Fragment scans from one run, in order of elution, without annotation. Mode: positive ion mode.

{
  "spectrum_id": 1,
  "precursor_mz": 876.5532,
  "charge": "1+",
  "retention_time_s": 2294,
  "mz": [302.0818,577.7251,592.3382,603.6769,677.7378,691.7039,735.5989,771.6465,791.5426,792.5365,816.6555,817.6553,818.6024,830.5035,831.6665,858.5894,859.5493],
  "intensity": [40,94,38,54,35,309,58,113,1000,45,74,79,32,48,147,244,93]
}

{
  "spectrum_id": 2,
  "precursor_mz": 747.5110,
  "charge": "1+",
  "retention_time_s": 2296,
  "mz": [184.0629,185.0482,301.1484,313.3129,337.2968,469.3668,491.4405,562.5238,575.5475,576.6505,606.6917,615.6605,649.6416,673.4153,687.6650,688.6023,729.5814,730.5482],
  "intensity": [288,56,96,82,88,268,91,68,1000,90,212,52,152,52,77,82,447,132]
}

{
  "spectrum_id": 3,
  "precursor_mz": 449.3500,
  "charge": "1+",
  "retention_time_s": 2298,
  "mz": [85.1040,141.0840,142.0491,143.0950,148.9645,149.9811,167.9746,289.0984,290.1407,291.1012,307.1836,308.1655,309.1422,313.3187,431.4026],
  "intensity": [391,991,795,258,31,48,33,349,990,1000,94,550,597,71,108]
}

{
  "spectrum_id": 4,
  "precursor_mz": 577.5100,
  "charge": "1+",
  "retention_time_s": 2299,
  "mz": [135.1233,149.0718,163.1240,175.0995,239.2069,240.2004,241.2933,246.2298,263.1992,264.2435,265.2278,266.2684,319.2800,320.2928,321.2848,502.6039,521.6270,559.6033],
  "intensity": [139,158,138,174,490,492,139,229,614,875,447,171,513,1000,676,218,186,191]
}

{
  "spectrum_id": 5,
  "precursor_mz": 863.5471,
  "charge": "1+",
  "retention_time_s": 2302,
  "mz": [549.0411,599.5571,600.6699,615.6174,656.6384,678.5940,753.7512,765.7703,776.7209,782.8590,787.9960,789.7178,802.6268,803.5680,804.7322,825.5780,827.6205,845.6643],
  "intensity": [59,126,1000,56,80,323,73,64,141,53,59,52,64,108,57,69,104,336]
}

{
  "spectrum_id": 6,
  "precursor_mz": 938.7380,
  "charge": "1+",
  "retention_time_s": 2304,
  "mz": [517.7814,578.6138,674.7365,697.8364,701.5756,702.6130,703.9293,720.8384,754.6669,791.9979,792.7616,793.5498,797.7135,851.5916,857.8773,902.7443,920.6776,921.5740],
  "intensity": [262,240,234,272,299,385,250,236,222,286,1000,254,207,326,364,315,783,651]
}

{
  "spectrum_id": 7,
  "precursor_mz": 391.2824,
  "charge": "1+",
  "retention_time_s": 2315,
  "mz": [113.0892,148.9557,166.9978,261.0032,279.1813,373.3855],
  "intensity": [288,1000,211,246,958,76]
}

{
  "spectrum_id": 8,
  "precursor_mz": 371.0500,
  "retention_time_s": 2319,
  "mz": [129.0153,146.9784,194.9994,241.1345,259.1707,268.9880,294.9766,310.9830,325.1984,329.0198,353.1373,355.0614],
  "intensity": [87,84,206,70,309,41,78,114,61,1000,178,168]
}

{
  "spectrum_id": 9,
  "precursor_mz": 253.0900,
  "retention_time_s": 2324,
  "mz": [111.1083,165.1147,169.0879,175.0126,179.1757,181.1496,193.0395,195.0395,207.2236,211.0142,211.9387,217.2162,221.1866,225.2442,235.1638,235.7894],
  "intensity": [32,38,74,55,52,44,91,363,78,725,44,123,33,52,1000,60]
}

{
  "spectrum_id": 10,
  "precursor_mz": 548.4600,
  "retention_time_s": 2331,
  "mz": [239.2260,348.3864,363.3806,443.3870,448.4781,449.4188,461.2483,472.3600,475.4133,485.3786,487.3579,488.3769,490.4081,503.4542,506.3405,530.5181,531.4816,540.0659],
  "intensity": [198,186,94,52,344,897,78,51,79,111,48,118,85,179,70,1000,186,49]
}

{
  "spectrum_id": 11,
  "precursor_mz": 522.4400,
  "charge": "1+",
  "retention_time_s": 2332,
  "mz": [153.1026,155.1525,171.1001,215.1366,269.1952,307.2300,423.4001,434.3900,447.4768,458.0999,459.2833,462.3622,464.2444,477.2993,486.3896,503.2393,504.3972,505.3502],
  "intensity": [86,150,100,80,63,125,73,79,246,63,745,157,70,593,86,163,1000,284]
}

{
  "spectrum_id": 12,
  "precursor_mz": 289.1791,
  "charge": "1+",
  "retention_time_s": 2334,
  "mz": [89.0627,106.0794,111.1224,145.1247,171.1710,176.9776,216.1259,219.2798,226.2287,229.0699,243.2975,244.1771,246.9933,251.2574,253.2744,271.2674,272.1450,275.7589],
  "intensity": [78,208,162,79,82,58,77,67,140,172,97,101,110,66,124,1000,223,198]
}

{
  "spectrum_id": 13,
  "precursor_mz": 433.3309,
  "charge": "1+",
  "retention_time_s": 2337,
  "mz": [85.0727,99.0755,127.0423,141.0219,148.9466,210.8876,275.0535,289.0887,293.1295,307.1412,320.8737,322.8791,415.3887],
  "intensity": [268,113,471,538,383,32,1000,872,210,188,147,152,75]
}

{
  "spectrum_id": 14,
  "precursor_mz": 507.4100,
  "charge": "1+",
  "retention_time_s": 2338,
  "mz": [155.1379,156.0699,253.0476,289.1671,304.1508,307.1968,308.2804,433.3022,444.3135,447.3990,448.3962,449.4489,461.4803,462.3795,463.4781,471.4598,489.4507,490.7438],
  "intensity": [267,111,83,50,44,44,59,40,66,105,152,84,275,1000,45,81,708,69]
}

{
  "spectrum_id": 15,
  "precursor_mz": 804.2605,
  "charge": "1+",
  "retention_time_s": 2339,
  "mz": [95.0853,149.0440,184.0723,185.0754,223.0622,279.2296,281.0504,284.9648,285.0075,299.0605,341.0172,341.3024,355.0685,359.0276,386.2758,387.2811,619.5226,621.4807],
  "intensity": [41,56,1000,33,53,37,50,92,60,110,56,40,241,94,47,34,168,35]
}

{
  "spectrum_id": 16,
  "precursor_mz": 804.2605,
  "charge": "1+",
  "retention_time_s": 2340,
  "mz": [223.0708,267.0406,281.0445,297.0689,341.0518,355.0878,371.1108,389.0629,419.3497,429.1176,445.1252,503.1258,519.1614,523.3574,619.6179,741.1089,785.7806,786.6819],
  "intensity": [55,79,459,148,132,384,545,67,57,527,477,1000,190,99,363,519,112,93]
}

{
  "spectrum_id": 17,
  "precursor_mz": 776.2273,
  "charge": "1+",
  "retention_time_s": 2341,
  "mz": [113.8531,131.1453,143.8566,149.0443,184.0723,184.2231,185.0765,265.7274,281.0476,285.0083,299.0605,341.0169,355.0677,359.0280,402.7260,447.3379,690.2281],
  "intensity": [37,37,32,69,1000,33,86,34,102,129,131,108,370,146,36,144,36]
}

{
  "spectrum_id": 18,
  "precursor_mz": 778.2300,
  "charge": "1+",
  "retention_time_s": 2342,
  "mz": [184.0223,281.0846,283.0727,355.0997,357.1478,371.2339,372.1557,373.1765,429.2473,430.1352,431.1223,446.2640,447.2560,503.2005,504.1273,505.1616,521.2953,743.1738],
  "intensity": [58,122,73,83,95,112,65,94,91,60,151,72,108,145,88,321,89,1000]
}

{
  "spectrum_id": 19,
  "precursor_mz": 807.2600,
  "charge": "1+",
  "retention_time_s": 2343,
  "mz": [183.9973,281.0589,282.0815,283.1263,357.0092,371.1483,373.0731,429.2001,430.1917,431.0536,432.1030,503.9530,505.1325,506.1144,621.6780,744.2106,751.4819,788.6892],
  "intensity": [1000,382,410,300,270,277,529,258,271,330,366,451,644,707,287,965,511,293]
}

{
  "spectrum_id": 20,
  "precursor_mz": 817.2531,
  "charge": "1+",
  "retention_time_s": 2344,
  "mz": [184.0520,599.9996,600.6165,601.5828,619.6537,631.7534,632.7361,633.6288,634.4515,645.6085,646.5881,676.6781,677.5636,758.5579,759.6835,772.6648,799.7639,800.6082],
  "intensity": [256,108,595,1000,42,63,232,943,78,131,125,52,82,45,97,47,140,271]
}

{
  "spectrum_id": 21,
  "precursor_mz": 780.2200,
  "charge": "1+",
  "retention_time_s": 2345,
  "mz": [184.0316,281.1017,283.0495,357.0872,372.2045,373.1294,374.1626,431.1380,432.1985,447.2019,448.2316,505.2314,506.2067,507.1797,639.6202,743.8403,745.1742,762.6687],
  "intensity": [154,85,123,84,50,115,64,143,50,103,62,174,159,143,97,90,1000,100]
}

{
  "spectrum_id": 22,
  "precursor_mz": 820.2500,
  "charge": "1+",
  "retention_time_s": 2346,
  "mz": [99.0956,120.9658,124.0364,124.9999,176.9916,184.0724,195.0017,196.0075,222.0125,223.9377,326.8969,599.4942,621.4808,625.5112,626.5152,647.4965,672.5269,711.3604],
  "intensity": [41,140,37,43,45,669,987,43,1000,38,34,63,119,60,56,65,35,33]
}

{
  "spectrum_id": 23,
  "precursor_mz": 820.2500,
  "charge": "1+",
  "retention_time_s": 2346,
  "mz": [184.0334,194.9715,221.9210,575.5948,576.5687,599.6360,601.7778,602.4865,603.6366,621.4846,625.6006,635.6356,647.5184,648.5597,719.5658,761.5851,801.6643,802.6243],
  "intensity": [80,117,278,146,76,72,55,80,49,294,143,104,1000,576,203,49,70,111]
}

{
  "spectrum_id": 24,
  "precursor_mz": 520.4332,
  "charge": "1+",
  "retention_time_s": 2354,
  "mz": [123.0542,155.1407,209.1646,281.0302,390.2823,432.4793,447.3572,448.0113,457.3969,459.4420,461.5059,464.4212,475.4194,501.5348,502.5904,503.4544,504.2900,512.0195],
  "intensity": [171,387,139,114,99,103,177,103,399,198,133,130,749,303,530,1000,242,235]
}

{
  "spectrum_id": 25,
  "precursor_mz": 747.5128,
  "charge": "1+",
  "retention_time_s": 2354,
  "mz": [103.1114,142.8813,144.9315,184.0724,185.0758,243.9112,268.2077,290.8427,301.0746,338.8396,403.6660,447.3347,481.9308,595.5596,629.5859,663.6714],
  "intensity": [47,53,59,1000,112,52,49,46,54,57,53,50,45,46,66,51]
}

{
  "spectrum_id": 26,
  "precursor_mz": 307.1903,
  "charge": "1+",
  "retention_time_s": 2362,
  "mz": [85.1152,99.1283,141.0818,148.9859,166.9779,289.1077],
  "intensity": [187,83,254,1000,319,345]
}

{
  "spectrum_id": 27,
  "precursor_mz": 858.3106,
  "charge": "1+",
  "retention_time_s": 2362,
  "mz": [100.1118,120.9659,122.1344,173.0509,184.0726,184.9652,207.9969,216.9419,283.0179,284.0240,289.9569,305.9755,306.9797,651.5366,673.5139,692.5311,770.4710,771.4828],
  "intensity": [236,248,61,58,504,61,1000,67,495,91,63,76,87,178,403,73,73,431]
}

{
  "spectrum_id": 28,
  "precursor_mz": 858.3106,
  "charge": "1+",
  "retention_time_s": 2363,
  "mz": [184.0854,207.9562,283.0247,575.4490,597.5219,598.5276,615.5562,651.5181,673.5804,704.4314,759.7018,760.6152,770.5540,771.5378,798.6414,808.6853,822.6982,840.6769],
  "intensity": [40,51,200,88,69,41,63,50,1000,36,53,37,247,564,55,37,92,324]
}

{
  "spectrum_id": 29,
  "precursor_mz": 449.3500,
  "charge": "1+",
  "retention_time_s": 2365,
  "mz": [99.0732,141.1070,142.0765,143.0701,150.0158,289.1913,290.1305,291.1371,307.2516,308.1683,309.1761,431.4764],
  "intensity": [232,839,596,158,35,357,900,1000,43,135,177,69]
}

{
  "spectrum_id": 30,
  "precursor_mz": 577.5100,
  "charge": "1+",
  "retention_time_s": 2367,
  "mz": [135.1521,161.0728,163.0693,239.1800,240.1613,241.1673,246.2522,263.2998,264.3145,265.2181,319.3531,320.3347,321.2893,503.5701,517.4956,521.3764,559.4834,560.4661],
  "intensity": [179,195,277,300,509,290,169,651,809,548,404,1000,616,497,261,393,446,471]
}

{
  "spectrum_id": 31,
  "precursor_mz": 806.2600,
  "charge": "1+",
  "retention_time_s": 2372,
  "mz": [281.0104,282.0504,283.0641,355.1365,355.9868,357.1076,371.1406,373.1750,429.0972,430.1478,431.1453,445.2375,446.2112,447.2713,503.2060,504.1615,505.1871,743.2708],
  "intensity": [550,238,288,467,236,269,469,523,621,247,662,343,232,425,438,477,1000,994]
}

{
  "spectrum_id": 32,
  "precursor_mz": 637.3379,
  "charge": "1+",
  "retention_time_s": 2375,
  "mz": [215.1476,229.0638,285.1334,297.1277,311.1560,337.2044,353.2130,367.2409,375.1165,385.3260,417.2022,431.2029,432.1654,581.2858],
  "intensity": [33,54,54,149,46,38,207,120,385,44,46,1000,41,187]
}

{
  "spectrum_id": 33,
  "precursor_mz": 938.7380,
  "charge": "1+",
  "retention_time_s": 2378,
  "mz": [326.1428,602.3821,682.4706,704.5663,791.5519,792.5144,793.5690,802.4225,808.5852,818.6340,851.6046,877.7302,880.5962,902.6694,920.5798,921.3600,923.2819,929.2789],
  "intensity": [260,463,383,319,379,667,732,290,276,360,444,445,476,398,1000,684,272,293]
}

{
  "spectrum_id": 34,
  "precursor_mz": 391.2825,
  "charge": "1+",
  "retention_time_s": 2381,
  "mz": [113.0633,148.9502,166.9957,261.1499,279.0817,373.2838],
  "intensity": [286,960,259,194,1000,71]
}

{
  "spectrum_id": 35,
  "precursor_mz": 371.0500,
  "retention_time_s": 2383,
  "mz": [128.9369,147.0009,194.9875,241.0775,259.1280,294.9546,310.9559,325.3284,328.9721,352.2076,353.0978,355.0557],
  "intensity": [118,128,213,125,379,117,116,35,1000,52,232,614]
}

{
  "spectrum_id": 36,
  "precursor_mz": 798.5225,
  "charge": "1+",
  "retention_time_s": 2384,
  "mz": [183.9921,222.0620,306.0323,306.9357,459.2709,460.2745,496.4996,513.5236,599.5598,613.5878,626.6340,658.5004,697.5857,727.5970,739.5922,780.6210,781.2415,781.9441],
  "intensity": [309,74,71,71,289,185,136,57,643,406,97,66,114,86,126,1000,107,64]
}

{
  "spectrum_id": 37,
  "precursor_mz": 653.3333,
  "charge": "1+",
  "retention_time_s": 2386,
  "mz": [323.1603,353.2016,369.1924,383.1674,391.1007,401.2789,417.2326,447.1993,468.4593,597.3489,635.5030],
  "intensity": [32,56,57,44,235,34,32,1000,33,332,55]
}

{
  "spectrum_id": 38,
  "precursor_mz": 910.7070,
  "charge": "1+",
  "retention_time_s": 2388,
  "mz": [283.0947,343.2615,431.2177,604.7120,649.6511,650.6646,651.6971,725.6488,791.6533,792.6138,823.7241,825.7042,848.2571,850.6803,852.6052,875.0620,892.7676,893.6616],
  "intensity": [408,203,194,213,262,933,202,637,824,219,599,314,235,319,237,245,1000,577]
}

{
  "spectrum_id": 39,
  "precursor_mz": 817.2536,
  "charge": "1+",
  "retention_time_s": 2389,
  "mz": [98.9831,104.1071,124.9987,184.0722,185.0762,198.9727,306.7031,363.1075,447.3401,620.6433],
  "intensity": [30,45,44,1000,102,297,31,34,51,31]
}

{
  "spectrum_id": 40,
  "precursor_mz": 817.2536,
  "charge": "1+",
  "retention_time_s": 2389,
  "mz": [184.0017,184.9754,198.9189,513.3286,565.4420,596.2545,599.6204,600.5957,630.6912,631.6171,632.6027,645.5596,718.6091,773.5713,785.4640,787.5966,798.6371,799.6001],
  "intensity": [742,102,236,112,107,103,221,366,103,868,1000,166,101,166,705,116,618,490]
}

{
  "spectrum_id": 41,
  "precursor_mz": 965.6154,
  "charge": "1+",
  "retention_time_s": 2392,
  "mz": [419.2186,529.5297,598.3649,609.5156,612.1240,701.5808,773.4888,813.2366,819.7722,829.5474,831.9180,858.5552,880.8282,905.4376,920.6677,929.4884,947.6417,948.5486],
  "intensity": [94,204,90,215,130,144,99,108,190,143,169,89,139,286,86,89,1000,298]
}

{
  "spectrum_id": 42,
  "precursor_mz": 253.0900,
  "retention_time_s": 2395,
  "mz": [109.0756,123.1013,139.0253,151.0858,155.0138,168.9861,175.1059,177.0817,181.1317,193.0640,194.9567,197.1689,207.1956,210.9583,217.2213,225.1347,235.1128,235.8683],
  "intensity": [57,53,39,38,39,102,60,61,41,251,950,96,76,896,260,58,1000,43]
}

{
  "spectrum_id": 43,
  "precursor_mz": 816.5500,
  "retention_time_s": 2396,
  "mz": [183.9718,198.9622,565.4603,599.5947,629.5840,630.5511,631.6128,769.6440,798.5726,799.6383],
  "intensity": [177,36,30,196,44,60,1000,65,179,38]
}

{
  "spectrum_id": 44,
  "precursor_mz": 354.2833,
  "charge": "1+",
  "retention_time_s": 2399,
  "mz": [103.0692,175.0675,309.2886,336.3991,337.2197],
  "intensity": [1000,779,38,111,338]
}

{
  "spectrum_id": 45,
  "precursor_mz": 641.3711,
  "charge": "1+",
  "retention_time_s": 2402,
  "mz": [194.9877,341.3588,456.3801,469.4561,511.4759,565.5465,577.5950,578.5587,581.5334,583.2516,587.6060,595.6318,596.5305,606.5402,611.6276,622.5541,623.5126,624.5448],
  "intensity": [1000,39,42,42,36,40,79,80,77,70,37,37,38,35,40,48,186,70]
}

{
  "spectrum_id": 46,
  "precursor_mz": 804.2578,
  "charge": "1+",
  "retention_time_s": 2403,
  "mz": [184.0685,281.0270,355.1265,371.0802,429.1147,445.0911,503.0992,519.1898,605.6490,609.7053,618.6484,619.5768,717.4589,741.1960,745.6587,761.6144,785.7822,786.6333],
  "intensity": [140,154,168,145,166,163,310,58,98,112,73,1000,84,137,150,54,58,290]
}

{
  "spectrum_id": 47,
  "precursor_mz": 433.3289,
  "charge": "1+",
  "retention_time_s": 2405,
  "mz": [85.0941,99.0810,127.0605,141.1060,148.9805,275.1454,287.9989,289.1579,293.1793,307.2183,320.9597,322.9830,415.3795],
  "intensity": [319,186,609,640,293,1000,46,911,306,243,249,209,154]
}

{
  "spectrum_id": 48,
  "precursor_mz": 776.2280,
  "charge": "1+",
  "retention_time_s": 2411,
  "mz": [184.0407,280.9890,297.1734,355.0536,371.0865,387.2582,390.3420,392.3475,429.2201,445.1525,503.1628,519.1191,591.5400,635.6797,740.6057,741.2548,757.6356,758.7037],
  "intensity": [534,219,167,333,405,405,700,188,337,286,702,169,766,348,222,1000,304,715]
}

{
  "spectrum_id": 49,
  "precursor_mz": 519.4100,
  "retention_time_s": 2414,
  "mz": [220.1335,281.1475,311.1958,313.2169,387.3415,445.2601,456.3564,459.3354,460.3757,461.4483,462.2572,463.4074,473.4222,474.3978,483.5582,501.5012,502.4351,503.1909],
  "intensity": [68,102,75,74,89,157,158,175,116,159,79,115,88,463,73,1000,235,239]
}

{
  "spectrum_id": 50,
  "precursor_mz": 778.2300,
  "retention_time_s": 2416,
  "mz": [183.9661,281.0733,361.3192,390.3564,418.2610,505.1795,583.5547,593.5594,637.6134,654.7505,718.6862,719.6600,734.6346,742.1519,743.2418,759.8057,760.5757,761.4835],
  "intensity": [469,57,509,133,1000,155,65,135,282,95,91,62,59,91,304,120,870,72]
}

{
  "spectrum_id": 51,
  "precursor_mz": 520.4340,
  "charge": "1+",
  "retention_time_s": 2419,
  "mz": [195.0298,281.0664,383.8006,419.4136,433.3761,447.4264,448.4155,461.3571,462.3784,463.3968,475.4629,476.3691,477.3201,485.2407,503.4195,504.4480,505.3165,512.8771],
  "intensity": [101,51,50,66,87,86,52,198,159,87,76,331,72,90,1000,383,64,144]
}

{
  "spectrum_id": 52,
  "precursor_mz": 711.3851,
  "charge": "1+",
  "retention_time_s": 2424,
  "mz": [369.1912,447.2380,526.5593,530.5756,531.6759,539.5836,549.6633,609.5897,613.6357,635.4449,648.5516,653.3497,665.5359,666.4968,693.5767,694.5923],
  "intensity": [132,32,39,48,71,44,53,35,39,32,212,707,117,1000,68,35]
}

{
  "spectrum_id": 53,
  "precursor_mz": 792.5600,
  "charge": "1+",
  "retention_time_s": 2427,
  "mz": [184.0244,198.9496,404.3752,437.2766,463.2891,575.5510,576.4862,605.5790,606.6003,607.6586,608.3917,651.5546,729.7338,774.6018,775.6202],
  "intensity": [30,33,34,124,35,1000,33,140,168,948,47,328,31,102,31]
}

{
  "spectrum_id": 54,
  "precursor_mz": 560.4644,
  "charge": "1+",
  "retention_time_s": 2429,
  "mz": [193.1948,385.4235,397.4413,401.1989,403.2416,420.2270,428.2670,461.3576,462.3564,479.3854,497.3670,500.4206,502.3915,504.3389,515.3436,524.6226,542.5374,543.3846],
  "intensity": [80,100,69,73,93,213,75,1000,126,134,127,164,117,76,354,88,526,345]
}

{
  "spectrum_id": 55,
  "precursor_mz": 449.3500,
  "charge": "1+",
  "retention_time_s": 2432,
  "mz": [99.0704,100.1312,141.0489,142.1039,143.1102,149.0463,149.9647,150.9968,289.1944,290.2107,291.1636,307.2945,308.2042,309.1946,404.4079,431.3351],
  "intensity": [172,82,663,544,160,75,63,40,415,1000,913,39,172,178,30,156]
}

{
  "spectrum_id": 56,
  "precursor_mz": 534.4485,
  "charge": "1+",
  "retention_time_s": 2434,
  "mz": [155.1299,169.1828,311.3871,403.2952,404.3321,446.3678,447.4460,452.7261,471.3585,474.1944,475.1735,477.3638,488.5257,489.3920,499.4771,516.5107,517.3565,525.5682],
  "intensity": [110,138,122,216,201,114,195,104,147,330,156,146,149,515,156,1000,506,229]
}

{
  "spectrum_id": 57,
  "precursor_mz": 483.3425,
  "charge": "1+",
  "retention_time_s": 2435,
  "mz": [170.9839,329.2203,330.1091,343.1554,351.2502,353.2459,384.2067,400.9534,409.1360,420.3340,423.1425,425.2386,427.2275,437.4724,438.4067,447.3660,465.3164,466.4153],
  "intensity": [81,1000,82,856,98,76,90,75,87,130,154,198,85,90,453,86,644,524]
}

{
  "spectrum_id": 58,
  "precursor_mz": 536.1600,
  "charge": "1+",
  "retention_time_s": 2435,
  "mz": [147.0646,149.0441,167.0546,221.0830,223.0623,225.0421,239.0940,281.0498,299.0603,326.9635,341.0163,344.9749,359.0270,415.0347,417.8532,476.8666],
  "intensity": [36,556,126,117,112,33,63,766,1000,59,92,236,154,452,36,49]
}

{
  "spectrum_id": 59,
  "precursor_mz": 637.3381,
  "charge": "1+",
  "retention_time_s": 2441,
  "mz": [99.0260,147.1162,255.0770,281.1290,293.1289,297.1247,311.1395,337.1915,353.1862,367.2019,375.1109,385.2123,417.1581,431.1727,449.1290,525.1720,581.2368,637.3470],
  "intensity": [28,16,30,64,13,18,120,70,21,168,66,42,15,401,107,18,44,1000]
}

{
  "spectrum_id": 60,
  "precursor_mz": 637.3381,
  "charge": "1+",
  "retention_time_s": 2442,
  "mz": [311.0962,337.2630,353.1862,367.1986,375.1264,385.2040,417.1821,431.1810,432.1298,449.1242,581.3025,637.3414],
  "intensity": [53,45,64,133,404,46,32,1000,60,89,266,485]
}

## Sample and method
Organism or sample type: Mus musculus
MS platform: LTQ Orbitrap Velos
Method: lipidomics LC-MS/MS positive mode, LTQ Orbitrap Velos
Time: 1 days
Material: lung
Project: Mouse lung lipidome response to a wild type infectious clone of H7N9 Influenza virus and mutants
